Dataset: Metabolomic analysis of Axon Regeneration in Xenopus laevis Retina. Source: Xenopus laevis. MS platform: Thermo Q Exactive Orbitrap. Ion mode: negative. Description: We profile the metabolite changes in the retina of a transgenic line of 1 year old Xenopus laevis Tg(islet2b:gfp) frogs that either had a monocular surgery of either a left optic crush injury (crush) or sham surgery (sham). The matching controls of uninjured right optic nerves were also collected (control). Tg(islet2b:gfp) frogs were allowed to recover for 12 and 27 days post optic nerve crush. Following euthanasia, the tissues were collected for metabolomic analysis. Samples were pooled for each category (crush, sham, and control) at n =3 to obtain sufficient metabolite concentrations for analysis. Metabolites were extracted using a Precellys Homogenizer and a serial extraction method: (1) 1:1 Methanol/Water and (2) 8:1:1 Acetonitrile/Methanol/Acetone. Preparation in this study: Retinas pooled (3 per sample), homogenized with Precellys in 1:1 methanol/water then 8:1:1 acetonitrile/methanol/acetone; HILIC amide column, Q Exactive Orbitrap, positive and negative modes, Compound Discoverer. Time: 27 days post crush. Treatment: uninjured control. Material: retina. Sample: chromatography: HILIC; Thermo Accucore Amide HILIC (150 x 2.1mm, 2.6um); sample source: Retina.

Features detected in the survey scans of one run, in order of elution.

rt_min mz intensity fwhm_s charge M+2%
5.33 212.921 1.4e4 13 - -
5.33 151.889 1.4e4 29 - -
5.33 136.107 1.2e4 17 - -
5.33 202.892 7.4e3 9 - -
5.35 421.227 9.9e3 17 - -
5.35 206.944 8.7e3 6 - -
5.35 181.081 7.5e3 12 - -
5.37 286.081 2.1e5 7 1 -
5.37 214.135 2.1e5 14 - -
5.37 102.956 2.1e5 5 - -
5.37 99.925 1.9e5 3 - -
5.37 118.930 1.5e5 16 - -
5.37 198.808 1.5e5 10 - -
5.37 221.852 1.1e5 6 - -
5.37 92.927 1.0e5 12 - -
5.37 181.889 9.9e4 12 - -
5.37 108.901 9.3e4 15 - -
5.37 94.924 8.9e4 4 - -
5.37 75.007 8.0e4 9 - -
5.37 130.957 6.3e4 12 - -
5.37 110.898 6.0e4 20 - -
5.37 88.003 5.8e4 12 - -
5.37 120.927 5.4e4 15 - -
5.37 223.849 4.2e4 5 - -
5.37 190.921 3.7e4 12 - -
5.37 171.831 3.4e4 15 - -
5.37 197.813 3.2e4 9 - -
5.37 321.211 2.7e4 8 - -
5.37 121.013 2.5e4 13 - -
5.37 101.940 2.5e4 8 - -
5.37 96.969 2.4e4 9 - -
5.37 98.024 1.8e4 12 - -
5.37 166.860 1.7e4 14 - -
5.37 386.075 1.7e4 17 - -
5.37 130.014 1.5e4 15 - -
5.37 176.889 1.5e4 16 - -
5.37 162.836 1.4e4 12 - -
5.37 328.128 1.3e4 18 - -
5.37 120.928 1.2e4 17 - -
5.37 305.996 1.1e4 10 - -
5.37 293.176 9.9e3 19 - -
5.37 168.980 8.0e3 8 - -
5.37 168.989 7.8e3 30 - -
5.39 186.103 2.2e5 13 1 -
5.39 200.119 2.0e5 15 1 -
5.39 116.920 1.3e5 13 - -
5.39 92.007 1.2e5 16 - -
5.39 131.915 6.2e4 12 - -
5.39 174.094 5.7e4 13 - -
5.39 84.008 4.6e4 8 - -
5.39 228.994 2.2e4 14 - -
5.39 202.802 2.1e4 6 - -
5.39 117.935 2.0e4 9 - -
5.39 254.125 1.7e4 9 - -
5.39 129.962 1.3e4 17 - -
5.39 254.906 1.3e4 14 - -
5.39 71.013 1.3e4 8 - -
5.39 87.713 1.3e4 17 - -
5.39 226.816 1.2e4 12 - -
5.39 140.912 1.1e4 15 - -
5.39 157.863 8.4e3 6 - -
5.40 325.185 6.9e3 19 - -
5.42 259.816 1.9e5 13 - -
5.42 194.905 1.5e5 12 - -
5.42 102.956 1.2e5 4 - -
5.42 91.025 5.3e4 8 - -
5.42 91.008 4.8e4 13 - -
5.42 258.819 3.4e4 8 - -
5.42 256.822 3.1e4 17 - -
5.42 91.015 2.8e4 12 - -
5.42 91.016 2.7e4 12 - -
5.42 171.830 2.3e4 12 - -
5.42 150.886 1.7e4 13 - -
5.42 260.816 1.3e4 16 - -
5.42 299.866 1.3e4 10 - -
5.42 246.093 1.2e4 19 - -
5.42 90.973 9.8e3 12 - -
5.42 187.097 6.1e3 13 - -
5.44 286.081 2.4e5 14 1 -
5.44 142.928 2.3e5 9 - -
5.44 209.834 2.2e5 4 - -
5.44 171.860 1.8e5 4 - -
5.44 256.050 1.8e5 13 - -
5.44 318.019 1.5e5 4 - -
5.44 223.849 1.5e5 4 - -
5.44 123.901 1.4e5 7 - -
5.44 167.836 1.4e5 12 - -
5.44 158.990 1.3e5 9 - -
5.44 117.928 1.1e5 10 - -
5.44 169.833 9.9e4 15 - -
5.44 232.109 9.7e4 4 - -
5.44 154.868 9.3e4 9 - -
5.44 381.160 9.0e4 9 - -
5.44 172.091 8.9e4 12 - -
5.44 235.084 8.8e4 13 - -
5.44 138.889 8.5e4 9 - -
5.44 157.862 8.4e4 8 - -
5.44 265.851 7.8e4 4 - -
5.44 163.897 7.7e4 5 1 -
5.44 118.923 7.5e4 9 - -
